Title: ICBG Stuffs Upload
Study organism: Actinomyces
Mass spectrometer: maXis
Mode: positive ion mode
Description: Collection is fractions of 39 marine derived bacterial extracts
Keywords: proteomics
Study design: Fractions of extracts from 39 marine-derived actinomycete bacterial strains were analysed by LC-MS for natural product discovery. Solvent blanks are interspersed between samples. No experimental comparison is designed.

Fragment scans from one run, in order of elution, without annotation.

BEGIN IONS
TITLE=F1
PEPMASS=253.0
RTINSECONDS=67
253.0 40
236.0 19
234.9 100
218.9 39
216.9 46
216.4 17
214.9 23
213.4 20
210.0 17
205.9 27
205.2 17
204.4 21
199.9 20
198.9 65
180.9 50
178.9 17
168.9 17
166.0 20
163.9 21
145.9 22
142.8 21
136.9 20
135.5 19
128.0 23
126.0 23
116.7 21
57.2 26
56.3 17
END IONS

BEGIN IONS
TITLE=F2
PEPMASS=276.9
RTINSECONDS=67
265.7 65
237.0 55
236.9 52
234.9 64
216.9 68
214.9 46
208.4 46
203.4 47
200.9 48
199.9 44
199.1 44
198.9 44
198.9 43
197.4 57
194.9 56
193.3 58
187.9 58
186.4 65
183.9 48
182.9 57
181.9 46
180.9 48
162.9 45
158.9 45
134.9 58
116.9 100
89.8 67
89.5 52
END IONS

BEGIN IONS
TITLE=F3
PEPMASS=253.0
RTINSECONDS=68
253.0 23
252.9 19
239.9 16
237.0 20
235.9 14
235.0 100
230.9 12
222.9 13
217.9 12
216.9 19
216.9 14
213.9 15
208.9 20
201.9 13
200.9 11
198.9 57
198.9 12
187.9 11
182.6 16
180.9 17
180.6 14
174.5 14
168.9 22
154.9 15
150.9 11
115.8 12
99.1 13
82.8 13
END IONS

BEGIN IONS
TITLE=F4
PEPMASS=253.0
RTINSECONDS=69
253.0 13
253.0 24
239.9 18
236.9 29
234.9 100
218.9 25
216.9 66
209.0 14
208.9 22
205.9 17
203.0 12
200.9 13
199.9 14
198.9 36
198.4 14
185.0 15
183.9 13
182.9 12
180.9 40
177.0 14
175.0 15
168.9 12
164.0 16
157.0 11
139.0 15
97.3 16
80.8 12
76.7 16
END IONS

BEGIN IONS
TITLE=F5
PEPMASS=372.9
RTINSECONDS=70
372.9 62
357.9 32
356.9 43
355.9 32
352.9 50
346.9 43
340.9 33
338.9 37
338.9 31
336.9 100
333.9 46
327.9 44
320.9 33
318.9 33
311.9 50
291.9 48
290.9 59
281.5 33
246.1 32
232.1 39
221.9 54
217.6 40
214.1 33
186.1 37
162.9 36
134.9 36
128.0 45
125.0 45
END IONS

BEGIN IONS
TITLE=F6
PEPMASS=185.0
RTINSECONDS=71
176.9 25
175.0 22
173.0 27
155.0 23
146.0 19
144.0 23
143.0 91
139.0 43
136.0 27
135.0 46
134.0 89
128.9 22
126.8 19
126.0 22
125.0 100
121.0 42
116.0 38
114.0 20
107.0 25
100.9 18
100.0 21
98.0 41
97.5 24
97.0 19
89.0 22
79.1 30
50.8 22
50.0 21
END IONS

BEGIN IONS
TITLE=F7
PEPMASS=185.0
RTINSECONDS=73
176.0 19
175.0 24
175.0 29
173.0 34
158.0 22
157.0 26
152.9 24
143.5 34
143.0 59
142.0 22
140.0 29
138.0 33
136.9 24
136.0 24
135.0 42
134.5 27
134.0 100
127.9 26
125.5 28
125.0 59
116.9 28
116.0 64
108.0 25
107.0 64
100.9 21
98.0 84
95.1 33
95.1 21
END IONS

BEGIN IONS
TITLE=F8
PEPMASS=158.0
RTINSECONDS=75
153.0 27
145.0 28
144.0 27
143.5 28
143.0 27
135.0 29
134.0 100
130.1 20
126.0 12
125.0 28
123.0 20
121.0 24
117.0 23
116.9 26
116.0 71
111.9 14
110.1 10
109.6 19
108.0 21
104.0 10
98.5 11
98.0 39
96.8 16
89.9 24
89.5 21
89.0 25
81.1 33
65.1 34
END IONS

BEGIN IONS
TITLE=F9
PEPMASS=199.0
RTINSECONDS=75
194.9 21
191.9 30
177.0 43
176.0 29
175.0 98
171.0 25
162.3 26
158.0 21
157.0 100
145.1 30
141.5 24
139.0 49
134.9 22
125.0 25
124.9 29
121.0 20
120.9 27
117.0 22
103.0 28
95.4 21
93.0 24
79.1 23
67.0 20
62.6 29
59.7 30
54.7 22
50.1 23
46.3 27
END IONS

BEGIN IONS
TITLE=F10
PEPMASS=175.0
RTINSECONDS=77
175.0 25
175.0 100
159.0 80
157.9 20
157.4 13
157.0 31
157.0 82
156.8 21
156.0 35
153.0 35
148.9 50
141.0 34
139.0 75
138.0 19
137.8 28
135.0 23
134.9 73
134.0 49
132.0 31
125.0 70
121.0 37
118.6 23
115.5 28
109.1 32
107.7 19
106.2 17
104.1 24
59.8 26
END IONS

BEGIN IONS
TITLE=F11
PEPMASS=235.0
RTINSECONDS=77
235.0 100
232.8 25
218.9 52
217.0 26
216.9 45
213.4 25
209.9 23
205.9 23
203.9 30
198.9 33
198.5 25
191.9 23
187.3 34
186.9 27
180.9 24
169.9 28
169.0 28
161.0 26
160.9 33
139.0 24
135.1 22
121.0 23
107.5 30
97.7 30
84.0 27
72.7 22
65.9 28
48.6 30
END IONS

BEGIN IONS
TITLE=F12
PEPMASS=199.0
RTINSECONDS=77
194.9 26
177.0 24
175.0 59
166.0 34
162.0 25
159.0 60
157.0 65
153.0 33
145.5 26
143.0 28
141.0 44
140.0 28
139.0 100
134.9 23
122.9 53
121.0 30
120.9 28
118.0 28
110.0 27
106.3 26
103.1 25
90.9 31
80.7 31
80.0 25
71.9 23
71.3 25
58.3 27
48.1 28
END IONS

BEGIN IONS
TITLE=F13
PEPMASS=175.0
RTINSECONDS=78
175.0 100
171.0 23
159.0 22
158.0 19
157.0 77
154.9 22
152.7 18
142.5 25
141.0 23
139.9 55
139.0 80
135.0 28
134.0 26
130.2 19
129.1 19
123.0 30
121.0 21
120.9 27
116.9 19
116.0 29
107.9 33
107.0 27
98.0 23
91.6 31
90.9 29
78.5 25
75.1 28
57.4 23
END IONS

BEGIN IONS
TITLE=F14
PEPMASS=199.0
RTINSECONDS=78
195.0 23
195.0 28
194.7 25
182.0 27
177.0 45
176.0 21
175.0 23
175.0 100
165.4 25
160.0 28
159.0 70
158.0 31
157.0 64
153.0 26
141.0 73
140.0 26
139.0 87
134.9 30
132.8 35
125.0 30
121.0 56
114.4 26
106.8 27
91.3 30
85.0 25
80.4 28
79.6 23
49.6 25
END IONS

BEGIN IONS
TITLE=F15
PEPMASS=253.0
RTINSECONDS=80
253.0 20
236.9 13
235.9 15
234.9 71
218.9 13
218.0 13
217.9 19
216.9 57
215.0 14
214.4 15
211.9 15
211.4 14
210.9 14
203.9 16
199.9 12
198.9 100
182.9 14
182.9 15
181.9 13
180.9 24
178.9 15
176.9 13
164.5 13
159.6 13
131.3 12
116.8 12
86.6 16
59.7 16
END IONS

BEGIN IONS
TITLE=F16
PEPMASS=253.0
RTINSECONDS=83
253.0 45
248.9 15
235.0 18
234.9 100
230.9 14
221.9 14
218.9 15
217.9 14
217.9 16
216.9 58
212.9 14
208.9 20
201.9 13
201.0 14
199.9 27
198.9 67
185.9 17
185.1 18
181.9 18
155.0 16
147.0 15
132.9 17
122.9 14
83.2 14
78.2 13
59.5 14
56.1 14
52.4 13
END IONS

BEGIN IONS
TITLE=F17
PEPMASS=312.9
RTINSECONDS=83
312.9 27
310.9 32
296.9 32
294.9 100
291.9 28
288.9 31
286.9 38
277.9 28
276.9 57
276.4 26
260.9 24
259.9 52
259.9 38
258.9 86
248.9 24
246.9 24
245.9 31
242.9 28
235.9 24
232.9 28
224.9 24
212.9 22
206.8 23
188.0 25
153.0 24
136.4 27
113.0 22
104.6 35
END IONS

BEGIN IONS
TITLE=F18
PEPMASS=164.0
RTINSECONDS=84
164.0 25
153.0 15
145.9 25
144.0 27
143.0 31
140.0 13
136.9 22
135.9 16
135.0 21
134.9 17
134.5 27
134.0 100
125.3 7
125.0 47
116.9 57
116.0 46
107.0 10
98.0 28
89.0 33
81.0 4
END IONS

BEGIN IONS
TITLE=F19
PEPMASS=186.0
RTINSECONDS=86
175.0 51
165.0 67
164.0 38
157.0 28
144.0 40
143.0 30
143.0 41
140.0 41
136.0 30
135.0 35
134.5 28
134.0 100
134.0 29
125.0 42
120.9 31
116.0 61
109.0 28
108.0 33
107.0 26
98.0 51
98.0 31
98.0 27
98.0 61
92.2 39
88.9 31
87.7 28
65.4 30
63.3 27
END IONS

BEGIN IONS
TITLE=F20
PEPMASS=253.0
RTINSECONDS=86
252.9 29
237.0 34
234.9 100
218.9 40
217.9 39
216.9 87
210.9 25
208.9 27
199.9 20
199.8 20
198.9 65
184.9 22
183.9 22
182.9 23
180.9 19
174.4 21
167.9 20
165.9 22
162.5 24
161.4 17
158.9 23
149.0 22
128.1 21
117.1 20
105.0 24
95.0 34
73.4 17
63.1 21
END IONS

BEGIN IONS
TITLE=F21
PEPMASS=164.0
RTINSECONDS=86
164.0 28
155.0 20
154.0 26
143.0 25
135.0 27
134.9 33
134.0 74
130.0 25
128.1 21
126.0 25
125.0 31
119.0 19
118.9 20
116.9 24
116.0 35
112.0 24
109.0 29
107.0 31
103.0 26
100.0 29
98.5 29
98.0 100
89.0 25
84.6 30
79.3 25
79.0 22
69.6 27
58.9 24
END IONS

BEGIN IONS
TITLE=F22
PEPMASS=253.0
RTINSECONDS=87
252.9 50
242.4 22
237.0 16
236.9 17
236.0 19
236.0 29
235.0 100
218.9 17
217.0 18
216.9 56
214.6 16
213.4 30
212.9 21
208.9 16
204.9 19
198.9 81
198.9 20
195.9 23
191.9 21
185.9 16
182.9 19
180.9 15
167.9 19
163.3 16
160.9 21
145.9 20
89.2 17
76.8 17
END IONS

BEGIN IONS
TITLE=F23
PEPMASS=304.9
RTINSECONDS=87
305.2 34
283.4 33
280.9 41
267.9 48
263.9 38
262.4 38
255.9 100
252.9 58
251.9 55
245.9 49
245.9 51
239.9 37
237.9 35
236.9 38
234.9 64
232.9 56
230.9 37
228.9 38
227.9 54
225.9 46
215.9 42
214.4 36
212.9 40
209.0 29
188.9 41
172.9 56
158.9 42
96.9 31
END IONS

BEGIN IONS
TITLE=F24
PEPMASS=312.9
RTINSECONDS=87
295.9 20
295.0 45
294.9 61
286.9 21
279.9 24
276.9 100
273.9 23
270.9 27
269.9 33
263.9 24
262.9 25
258.9 36
254.9 25
249.4 23
245.9 26
239.9 22
230.9 19
225.7 28
204.9 23
204.3 24
181.0 32
178.9 20
177.3 20
159.4 30
144.0 21
82.4 24
53.2 30
46.5 28
END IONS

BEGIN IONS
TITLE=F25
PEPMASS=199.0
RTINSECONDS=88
180.9 22
180.0 19
177.0 42
176.0 21
175.0 100
172.2 20
159.0 43
158.0 18
157.0 64
141.0 18
140.9 19
140.0 14
139.0 52
134.9 40
132.0 20
128.9 19
127.9 21
125.8 19
121.0 38
120.9 17
116.9 18
116.0 18
113.2 18
98.0 21
91.1 22
81.7 16
65.2 19
51.2 23
END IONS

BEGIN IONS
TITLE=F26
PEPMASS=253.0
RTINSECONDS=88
253.0 21
253.0 31
248.9 18
236.9 18
235.9 17
234.9 100
230.9 18
229.9 20
218.9 20
217.9 26
216.9 81
207.0 16
203.9 17
200.9 18
199.9 21
199.0 18
198.9 75
198.9 18
197.5 17
184.5 17
183.9 18
181.9 20
178.9 19
165.9 23
153.3 17
151.0 19
110.1 18
58.4 20
END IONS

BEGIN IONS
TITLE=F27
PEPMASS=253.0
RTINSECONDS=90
253.0 19
239.9 20
239.9 20
236.9 17
236.0 17
235.9 37
235.0 100
226.9 20
224.0 25
218.9 20
216.9 90
214.9 18
201.9 16
198.9 89
194.9 18
190.7 20
183.9 20
180.9 33
168.9 34
156.7 24
144.8 16
143.0 24
139.0 21
125.7 17
119.1 19
111.5 21
88.8 18
59.8 24
END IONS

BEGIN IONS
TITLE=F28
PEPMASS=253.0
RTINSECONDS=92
242.9 16
234.9 97
231.0 17
216.9 47
208.9 16
203.5 19
202.9 15
201.9 16
200.9 40
199.9 42
198.9 100
197.4 19
188.9 18
183.9 17
164.6 15
158.9 16
156.0 20
135.3 19
134.9 17
126.8 14
126.3 16
121.5 21
121.0 23
117.2 16
92.0 21
69.9 16
61.8 25
58.9 18
END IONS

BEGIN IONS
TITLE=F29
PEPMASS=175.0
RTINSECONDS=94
175.0 99
172.6 19
171.0 12
170.9 14
158.0 24
157.0 12
157.0 100
153.0 25
144.0 20
141.0 31
139.9 18
139.5 22
139.0 69
134.0 32
132.4 18
125.1 22
122.9 19
120.9 18
120.9 24
118.9 14
116.9 26
116.0 28
98.0 17
85.8 24
76.5 22
60.9 11
60.3 22
45.3 26
END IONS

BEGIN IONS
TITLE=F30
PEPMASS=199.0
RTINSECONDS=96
195.0 23
180.9 50
178.9 23
177.0 46
175.0 100
171.0 23
158.0 27
157.0 66
153.0 30
152.0 30
150.9 22
142.0 22
141.0 35
139.0 25
139.0 73
134.9 34
131.0 26
122.9 33
121.0 24
117.9 27
107.0 34
104.5 24
100.9 21
92.8 23
87.3 23
82.7 29
59.0 21
47.1 20
END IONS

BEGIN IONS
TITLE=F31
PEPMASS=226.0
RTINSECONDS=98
192.9 31
191.9 40
190.9 40
185.0 69
183.9 36
179.1 41
175.0 47
169.0 26
168.0 33
167.0 45
160.9 28
157.0 47
156.4 34
150.1 36
148.9 36
146.9 29
141.0 43
139.0 100
135.9 58
129.0 38
129.0 30
123.0 56
122.0 36
107.3 36
105.0 44
69.7 48
48.7 53
45.1 37
END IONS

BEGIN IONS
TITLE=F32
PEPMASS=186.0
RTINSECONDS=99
176.0 15
159.0 17
157.0 15
155.0 17
143.5 18
143.0 20
143.0 21
142.9 17
136.9 42
135.0 17
134.0 100
128.9 16
127.9 19
125.5 19
125.0 15
121.0 27
116.9 25
116.5 16
116.0 19
116.0 28
107.5 22
107.0 62
105.0 19
102.0 14
98.0 17
98.0 25
89.0 18
58.8 18
END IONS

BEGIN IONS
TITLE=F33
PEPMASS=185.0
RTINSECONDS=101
164.0 47
159.0 23
157.0 34
143.0 47
135.0 41
134.5 22
134.0 98
126.0 25
125.5 25
125.0 100
124.0 29
120.9 26
118.9 26
118.9 22
118.0 24
116.9 34
116.0 22
107.0 69
98.0 45
96.9 30
95.8 23
89.0 47
86.5 24
79.0 23
72.5 23
68.9 22
65.4 26
60.6 29
END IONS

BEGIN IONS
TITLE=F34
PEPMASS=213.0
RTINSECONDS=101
199.5 10
194.9 12
176.0 12
175.0 12
173.5 15
170.9 12
167.1 9
159.0 9
157.0 12
153.0 10
148.9 12
143.0 10
139.0 33
134.5 20
134.0 100
132.9 9
126.0 14
125.0 42
116.9 13
116.0 29
107.5 14
105.0 12
98.5 15
98.0 16
97.0 13
89.3 14
89.0 16
63.4 11
END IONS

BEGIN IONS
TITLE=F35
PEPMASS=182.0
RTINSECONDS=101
175.0 27
164.0 29
154.9 29
153.9 31
143.0 96
139.0 33
136.9 26
135.0 35
134.5 34
134.5 39
134.0 34
125.0 100
121.6 28
120.9 41
119.9 25
117.0 38
116.9 25
116.0 65
113.0 35
107.0 37
103.4 24
99.9 25
98.0 61
89.0 34
85.0 35
75.5 29
60.5 29
46.1 39
END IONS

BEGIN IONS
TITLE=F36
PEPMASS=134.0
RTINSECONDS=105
134.0 100
127.1 40
125.0 22
125.0 74
121.1 74
120.9 69
117.9 53
116.9 76
116.0 93
107.0 88
98.0 40
87.3 9
END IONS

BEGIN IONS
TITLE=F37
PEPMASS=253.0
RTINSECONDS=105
253.0 39
252.9 31
241.9 24
238.9 25
236.9 17
234.9 100
217.9 27
216.9 45
200.9 27
200.9 17
199.9 19
198.9 67
194.9 21
189.0 19
178.9 30
178.5 18
169.4 22
167.6 16
162.9 19
158.9 17
157.0 17
157.0 18
155.2 16
132.9 21
117.1 19
65.4 22
64.3 19
56.9 16
END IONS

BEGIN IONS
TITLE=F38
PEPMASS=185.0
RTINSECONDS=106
179.0 19
177.0 21
164.0 20
161.9 19
159.0 19
155.5 18
155.0 23
146.0 25
143.0 55
142.0 18
139.0 25
136.9 19
134.9 21
134.5 44
134.0 100
128.0 23
126.0 41
125.0 93
124.0 26
118.9 23
116.0 42
112.5 24
108.5 22
107.0 24
106.9 20
98.0 23
89.0 21
66.6 20
END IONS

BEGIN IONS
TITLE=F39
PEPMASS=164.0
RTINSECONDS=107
153.0 34
146.0 29
143.0 37
135.5 27
135.0 39
134.5 30
134.0 100
132.9 31
132.9 34
126.5 31
126.2 36
125.0 35
125.0 34
125.0 47
120.4 42
116.9 66
116.0 63
108.0 35
107.5 35
107.0 37
98.0 40
91.1 36
88.9 28
84.2 26
77.3 27
63.2 32
57.1 35
46.6 34
END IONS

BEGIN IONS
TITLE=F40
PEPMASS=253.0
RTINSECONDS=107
253.0 13
253.0 25
236.9 28
235.9 15
235.0 100
230.9 15
217.9 16
216.9 45
208.9 19
208.5 16
200.4 16
199.9 32
198.9 73
195.9 15
191.9 18
191.9 16
185.9 16
181.0 14
180.9 17
179.1 14
173.0 19
172.9 14
159.7 16
157.0 13
147.0 13
139.0 13
134.9 13
63.4 13
END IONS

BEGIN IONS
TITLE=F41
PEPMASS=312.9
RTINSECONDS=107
313.0 20
299.9 26
296.9 25
296.9 22
294.9 88
292.9 24
290.9 19
282.9 22
278.9 22
277.9 27
276.9 100
270.4 26
268.9 25
261.9 21
260.9 27
258.9 36
258.8 29
254.9 22
241.9 19
227.9 20
221.9 22
215.9 29
211.9 19
209.9 20
208.9 20
198.1 26
195.6 21
169.1 23
END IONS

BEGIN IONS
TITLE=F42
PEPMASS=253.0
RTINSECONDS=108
253.0 14
239.9 11
236.9 21
235.9 21
235.0 100
234.9 11
230.9 10
217.0 13
216.9 66
208.9 14
199.9 21
198.9 41
196.9 10
189.6 15
185.9 10
182.9 13
180.9 21
176.5 10
168.9 12
160.9 11
149.9 13
139.0 10
137.3 13
134.2 10
134.1 10
86.7 10
60.0 13
47.2 12
END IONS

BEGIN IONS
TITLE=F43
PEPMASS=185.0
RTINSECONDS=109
173.0 27
171.0 31
164.0 16
148.9 20
143.0 64
141.1 24
141.0 19
140.3 16
137.4 25
137.0 20
135.1 21
135.0 43
134.5 20
134.0 100
126.0 20
125.1 19
125.0 45
121.0 24
117.0 20
116.0 39
115.0 23
107.5 17
107.0 73
102.0 18
98.0 40
89.0 45
58.2 18
57.1 23
END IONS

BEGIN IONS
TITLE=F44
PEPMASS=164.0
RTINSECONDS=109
157.0 35
156.5 56
155.0 39
145.9 47
145.0 43
144.0 31
143.2 27
143.1 17
143.0 11
143.0 50
142.5 28
141.5 31
134.9 28
134.5 46
134.0 100
127.9 49
126.0 47
125.0 49
117.0 41
116.9 33
116.0 35
108.1 6
107.5 32
107.0 47
100.9 31
98.0 82
89.0 97
57.9 25
END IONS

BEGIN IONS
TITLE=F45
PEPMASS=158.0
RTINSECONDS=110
158.0 28
153.0 54
144.2 11
138.9 34
137.1 31
134.9 100
134.0 60
125.5 36
125.0 52
123.0 34
120.9 32
116.9 33
116.0 62
115.2 26
114.7 43
114.0 27
109.0 46
108.0 41
107.0 43
100.0 45
98.5 37
98.0 43
89.9 34
89.5 34
89.5 49
83.1 23
48.0 25
46.7 29
END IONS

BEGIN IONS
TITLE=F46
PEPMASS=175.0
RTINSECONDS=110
175.0 16
175.0 100
167.0 22
158.9 22
158.0 22
157.0 38
155.0 47
155.0 29
151.9 17
148.9 23
143.0 22
139.9 22
139.0 83
138.2 16
138.0 23
137.0 25
136.9 20
134.9 23
134.0 23
128.9 29
126.0 20
125.0 52
122.9 26
111.8 30
79.6 21
61.4 17
54.0 17
47.7 29
END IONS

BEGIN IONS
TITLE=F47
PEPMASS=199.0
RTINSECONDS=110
194.0 18
177.0 16
175.0 75
174.0 17
173.0 19
169.1 19
163.0 20
161.1 16
159.0 17
158.0 18
157.0 100
152.9 16
151.0 20
140.0 40
139.0 59
138.8 17
138.6 24
134.9 18
129.4 19
123.0 33
121.0 21
117.4 20
117.0 19
96.9 20
82.9 25
72.5 19
69.9 16
55.7 21
END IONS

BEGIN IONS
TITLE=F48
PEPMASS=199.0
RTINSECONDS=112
195.0 23
177.0 21
175.0 70
171.0 21
163.0 21
162.0 24
159.9 26
159.0 25
159.0 36
158.0 20
157.0 37
151.0 27
141.0 20
139.0 25
139.0 100
138.0 20
134.9 21
133.9 22
132.0 19
128.9 19
123.0 26
120.0 19
117.0 26
116.9 18
111.4 23
108.9 18
106.4 20
76.3 21
END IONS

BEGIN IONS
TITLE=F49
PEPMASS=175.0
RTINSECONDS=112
175.0 100
173.0 31
163.7 31
159.1 17
159.0 18
158.0 42
157.1 21
157.0 28
157.0 27
155.1 28
153.0 32
143.0 27
141.0 28
141.0 21
140.0 26
139.0 73
135.5 31
134.0 31
129.3 16
126.1 28
122.9 77
121.0 28
119.9 24
107.4 35
106.0 34
96.9 17
94.8 42
82.2 20
END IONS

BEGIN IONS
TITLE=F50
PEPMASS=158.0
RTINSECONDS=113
153.0 68
150.9 5
144.2 10
144.0 18
143.5 27
143.0 70
140.1 20
137.2 18
135.0 39
134.9 46
134.5 58
134.0 4
134.0 77
127.0 34
125.5 34
125.0 100
120.9 30
117.0 21
116.9 32
116.7 32
116.0 28
108.0 34
107.0 36
107.0 39
98.5 46
98.0 66
89.0 26
52.1 18
END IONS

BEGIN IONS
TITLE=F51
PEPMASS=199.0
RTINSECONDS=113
195.0 21
177.0 21
175.0 20
175.0 94
173.3 19
172.3 20
171.0 20
159.0 33
157.0 29
154.9 24
151.0 27
149.6 22
148.9 20
141.0 22
141.0 42
139.9 23
139.0 100
138.9 17
134.9 21
122.9 27
120.9 45
117.0 19
101.9 28
101.5 17
96.5 20
77.1 21
76.3 22
57.0 25
END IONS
